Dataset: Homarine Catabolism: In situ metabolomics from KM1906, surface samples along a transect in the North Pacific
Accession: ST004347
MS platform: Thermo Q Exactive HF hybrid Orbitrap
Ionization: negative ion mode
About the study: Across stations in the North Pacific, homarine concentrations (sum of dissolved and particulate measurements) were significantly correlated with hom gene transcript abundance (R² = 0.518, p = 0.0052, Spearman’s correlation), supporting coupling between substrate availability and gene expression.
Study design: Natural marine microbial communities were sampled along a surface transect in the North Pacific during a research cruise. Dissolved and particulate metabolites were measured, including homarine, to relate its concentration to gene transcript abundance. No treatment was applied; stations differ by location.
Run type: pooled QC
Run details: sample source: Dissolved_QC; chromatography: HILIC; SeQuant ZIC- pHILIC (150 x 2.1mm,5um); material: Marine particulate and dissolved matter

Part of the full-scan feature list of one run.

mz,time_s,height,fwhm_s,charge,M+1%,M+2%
146.097,4,1.7e5,20,-,-,-
89.023,6,1.7e5,7,-,-,-
129.055,7,1.5e5,13,-,-,-
80.011,8,1.6e5,17,-,-,-
101.980,8,1.1e5,5,-,-,-
227.148,9,1.5e5,6,-,-,-
118.917,10,1.3e5,7,-,-,-
227.058,10,1.2e5,17,-,-,-
212.016,11,2.5e5,12,-,-,-
63.961,11,1.0e5,6,-,-,-
212.018,15,1.9e5,20,-,-,-
211.067,15,1.3e5,12,-,-,-
123.055,15,1.0e5,14,-,-,-
206.163,15,8.8e4,8,-,-,-
112.998,16,7.2e4,9,-,-,-
134.035,16,7.0e4,10,-,-,-
95.024,16,6.7e4,7,-,-,-
151.039,17,7.0e4,8,-,-,-
135.970,18,7.0e4,7,-,-,-
118.917,19,8.7e4,22,-,-,-
283.630,22,8.4e4,8,-,-,-
167.057,23,9.3e4,70,-,-,-
473.283,25,1.4e5,8,-,-,-
195.906,25,8.2e4,41,-,-,-
281.249,27,2.3e5,4,-,-,-
336.328,29,1.7e5,76,-,-,-
65.997,29,9.6e4,8,-,-,-
123.055,30,1.2e5,7,-,-,-
111.019,30,1.2e5,25,-,-,-
134.035,30,9.3e4,6,-,-,-
111.055,30,8.1e4,8,-,-,-
169.098,30,7.3e4,18,-,-,-
206.046,30,6.9e4,30,-,-,-
95.975,30,1.2e5,41,-,-,-
145.051,31,2.0e5,6,-,-,-
120.056,31,1.5e5,6,-,-,-
92.024,31,1.3e5,9,-,-,-
150.066,31,1.3e5,6,-,-,-
121.051,31,1.3e5,6,-,-,-
136.051,31,1.2e5,6,-,-,-
163.062,31,1.1e5,4,-,-,-
148.051,31,1.1e5,6,-,-,-
130.040,31,9.8e4,8,-,-,-
118.040,31,8.8e4,8,-,-,-
65.013,31,7.9e4,8,-,-,-
227.127,32,1.1e5,8,-,-,-
206.163,32,7.0e4,8,-,-,-
129.055,32,5.0e4,13,-,-,-
313.931,34,6.1e4,12,-,-,-
123.988,34,4.5e4,10,-,-,-
138.019,37,7.0e4,12,-,-,-
272.884,37,6.0e4,6,-,-,-
77.968,40,5.2e4,11,-,-,-
68.013,41,7.9e4,17,-,-,-
258.921,41,7.5e4,17,-,-,-
212.240,42,1.6e5,6,-,-,-
96.959,44,1.1e5,14,-,-,-
166.957,45,9.0e4,30,-,-,-
310.902,45,5.0e4,9,-,-,-
212.018,45,1.6e5,22,-,-,-
129.055,45,6.7e4,18,-,-,-
115.003,45,6.0e4,20,-,-,-
91.029,46,2.6e5,4,-,-,-
87.008,46,5.9e4,15,-,-,-
61.036,47,7.5e4,19,-,-,-
157.011,48,6.7e4,8,-,-,-
227.118,49,9.1e4,14,-,-,-
206.163,49,6.5e4,10,-,-,-
61.017,53,2.3e5,9,-,-,-
212.240,53,9.8e4,9,-,-,-
61.001,54,2.6e5,15,-,-,-
77.968,54,4.7e4,7,-,-,-
168.050,55,7.8e4,33,-,-,-
144.975,55,7.3e4,20,-,-,-
211.912,56,2.4e5,10,-,-,-
137.035,57,4.7e4,9,-,-,-
136.051,59,1.2e5,7,-,-,-
150.066,59,9.6e4,15,-,-,-
163.062,59,9.2e4,24,-,-,-
206.163,59,6.3e4,8,-,-,-
110.035,59,5.9e4,8,-,-,-
227.111,59,1.0e5,11,-,-,-
82.040,61,1.1e5,37,-,-,-
98.024,61,8.2e4,45,-,-,-
100.039,61,5.6e4,11,-,-,-
124.082,63,4.9e4,5,-,-,-
111.055,64,9.1e4,10,-,-,-
234.932,64,8.6e4,25,-,-,-
122.071,65,8.3e4,61,-,-,-
65.997,65,7.9e4,14,-,-,-
115.039,66,9.2e4,34,-,-,-
258.921,67,8.4e4,26,-,-,-
459.327,67,7.2e4,18,-,-,-
115.003,67,6.1e4,7,-,-,-
78.966,67,4.8e4,10,-,-,-
96.959,68,3.9e4,7,-,-,-
169.098,70,8.3e4,40,-,-,-
238.128,70,7.6e4,10,-,-,-
157.012,70,7.5e4,31,-,-,-
118.917,70,5.9e4,8,-,-,-
174.954,71,8.0e4,37,-,-,-
135.970,72,1.0e5,60,-,-,-
111.019,72,7.6e4,25,-,-,-
195.906,72,5.8e4,8,-,-,-
61.115,73,2.1e5,24,-,-,-
61.036,73,9.1e4,23,-,-,-
206.046,73,7.6e4,20,-,-,-
272.884,73,6.0e4,8,-,-,-
136.051,74,5.9e4,16,-,-,-
61.037,74,5.7e4,7,-,-,-
124.081,74,4.9e4,8,-,-,-
212.016,75,1.5e5,35,-,-,-
313.931,76,7.2e4,18,-,-,-
129.055,76,6.2e4,15,-,-,-
150.066,76,4.2e4,4,-,-,-
121.051,77,7.0e4,6,-,-,-
130.040,77,6.6e4,6,-,-,-
138.019,77,4.9e4,11,-,-,-
206.163,78,8.5e4,15,-,-,-
232.924,79,1.4e5,51,-,-,-
234.932,79,9.7e4,15,-,-,-
227.098,80,9.0e4,7,-,-,-
88.987,81,6.2e4,8,-,-,-
166.957,83,6.8e4,22,-,-,-
112.985,83,6.4e4,9,-,-,-
98.024,84,8.3e4,12,-,-,-
211.787,84,5.5e4,7,-,-,-
124.081,84,4.4e4,8,-,-,-
96.984,86,7.9e4,32,-,-,-
111.055,86,6.8e4,9,-,-,-
165.040,86,1.2e5,8,-,-,-
292.192,86,5.3e4,11,-,-,-
93.017,87,5.3e4,7,-,-,-
107.035,88,2.5e5,8,-,-,-
239.067,88,1.0e5,6,-,-,-
258.921,88,9.0e4,13,-,-,-
81.045,88,6.4e4,7,-,-,-
111.019,89,7.5e4,10,-,-,-
107.043,89,5.8e4,9,-,-,-
174.954,90,8.0e4,15,-,-,-
249.970,90,7.2e4,10,-,-,-
151.039,90,5.4e4,6,-,-,-
251.096,91,1.3e5,5,-,-,-
239.129,92,1.8e5,5,-,-,-
168.989,92,1.6e5,5,-,-,-
235.121,95,2.2e5,84,-,-,-
239.060,95,1.7e5,8,-,-,-
124.059,97,1.4e5,14,-,-,-
211.067,98,2.2e5,8,-,-,-
64.000,98,1.7e5,11,-,-,-
91.980,98,1.4e5,14,-,-,-
103.998,99,2.4e5,15,-,-,-
283.638,99,2.4e5,13,-,-,-
61.115,99,2.2e5,30,-,-,-
63.961,100,2.1e5,12,-,-,-
215.083,101,2.1e5,5,-,-,-
235.121,102,2.1e5,27,-,-,-
253.145,103,1.7e5,4,-,-,-
227.090,103,1.7e5,10,-,-,-
213.150,103,1.7e5,7,-,-,-
199.134,104,1.4e5,9,-,-,-
137.940,104,1.2e5,29,-,-,-
221.082,105,1.8e5,6,-,-,-
196.171,105,1.3e5,10,-,-,-
91.029,107,2.3e5,7,-,-,-
92.024,107,1.8e5,6,-,-,-
177.092,108,2.4e5,7,-,-,-
183.158,108,1.6e5,9,-,-,-
169.086,108,9.2e4,13,-,-,-
283.630,108,8.8e4,27,-,-,-
227.129,109,1.5e5,11,-,-,-
145.123,110,1.8e5,7,-,-,-
201.113,110,1.0e5,5,-,-,-
125.060,110,7.4e4,13,-,-,-
212.241,111,2.0e5,7,-,-,-
215.165,111,1.7e5,6,-,-,-
138.019,111,1.1e5,15,-,-,-
225.008,111,1.4e5,8,-,-,-
95.975,111,8.4e4,5,-,-,-
169.123,112,1.8e5,12,-,-,-
88.039,112,1.4e5,21,-,-,-
170.027,112,1.3e5,12,-,-,-
227.058,112,1.1e5,29,-,-,-
143.071,113,1.0e5,12,-,-,-
129.055,114,1.5e5,8,-,-,-
188.939,114,1.2e5,21,-,-,-
227.087,114,1.1e5,16,-,-,-
163.076,115,1.2e5,7,-,-,-
155.107,115,1.1e5,17,-,-,-
296.143,115,9.6e4,9,-,-,-
111.044,115,7.9e4,6,-,-,-
167.107,115,7.6e4,17,-,-,-
185.118,116,2.2e5,21,-,-,-
217.017,116,9.9e4,5,-,-,-
68.013,117,7.8e4,6,-,-,-
201.113,118,1.6e5,8,-,-,-
152.035,118,1.3e5,6,-,-,-
77.968,118,8.1e4,23,-,-,-
146.024,120,1.6e5,15,-,-,-
159.102,120,1.5e5,6,-,-,-
